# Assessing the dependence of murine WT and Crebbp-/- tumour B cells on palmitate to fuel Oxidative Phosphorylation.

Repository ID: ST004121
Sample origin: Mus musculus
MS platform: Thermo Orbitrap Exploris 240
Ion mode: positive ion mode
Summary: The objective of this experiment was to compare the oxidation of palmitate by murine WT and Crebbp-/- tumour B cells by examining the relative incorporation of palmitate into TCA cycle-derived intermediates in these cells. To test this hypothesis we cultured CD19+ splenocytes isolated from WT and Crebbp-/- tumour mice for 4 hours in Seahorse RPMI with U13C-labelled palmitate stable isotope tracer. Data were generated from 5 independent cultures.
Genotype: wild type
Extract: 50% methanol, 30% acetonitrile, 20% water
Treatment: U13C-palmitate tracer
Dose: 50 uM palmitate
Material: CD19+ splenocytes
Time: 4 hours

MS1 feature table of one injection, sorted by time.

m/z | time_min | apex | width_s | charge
454.817 | 9.33 | 7.8e4 | 23 | -
727.819 | 9.33 | 5.2e4 | 23 | -
610.851 | 9.33 | 4.3e4 | 24 | -
528.839 | 9.35 | 1.8e5 | 37 | -
218.943 | 9.35 | 7.7e4 | 24 | -
447.068 | 9.36 | 2.5e5 | 7 | 1
414.897 | 9.36 | 1.1e5 | 26 | -
194.085 | 9.38 | 5.3e5 | 20 | -
212.089 | 9.38 | 2.2e5 | 14 | -
627.949 | 9.38 | 1.4e5 | 23 | -
476.827 | 9.38 | 9.3e4 | 31 | -
324.059 | 9.38 | 7.6e4 | 10 | -
732.774 | 9.38 | 5.5e4 | 22 | -
676.753 | 9.39 | 1.0e5 | 28 | -
536.819 | 9.39 | 9.6e4 | 24 | -
631.150 | 9.39 | 8.6e4 | 8 | -
414.884 | 9.41 | 3.0e5 | 41 | -
493.854 | 9.41 | 5.0e4 | 34 | -
460.825 | 9.42 | 1.7e5 | 24 | -
626.816 | 9.42 | 7.5e4 | 32 | -
634.797 | 9.42 | 7.1e4 | 25 | -
212.089 | 9.44 | 2.5e5 | 18 | -
212.090 | 9.44 | 2.3e5 | 7 | -
416.872 | 9.44 | 4.6e4 | 11 | -
534.856 | 9.44 | 4.0e4 | 25 | -
430.862 | 9.45 | 3.0e5 | 44 | -
415.885 | 9.45 | 4.4e4 | 42 | -
74.096 | 9.47 | 2.4e5 | 23 | -
649.930 | 9.47 | 1.1e5 | 26 | -
498.809 | 9.47 | 7.1e4 | 33 | -
558.802 | 9.47 | 5.3e4 | 25 | -
358.876 | 9.49 | 3.2e5 | 33 | -
256.928 | 9.49 | 4.7e4 | 36 | -
338.902 | 9.52 | 8.2e4 | 31 | -
436.879 | 9.52 | 7.7e4 | 29 | -
416.873 | 9.52 | 6.5e4 | 33 | -
170.129 | 9.52 | 5.6e4 | 12 | -
554.818 | 9.52 | 4.5e4 | 33 | -
194.085 | 9.53 | 6.2e5 | 9 | -
293.098 | 9.53 | 6.2e4 | 9 | -
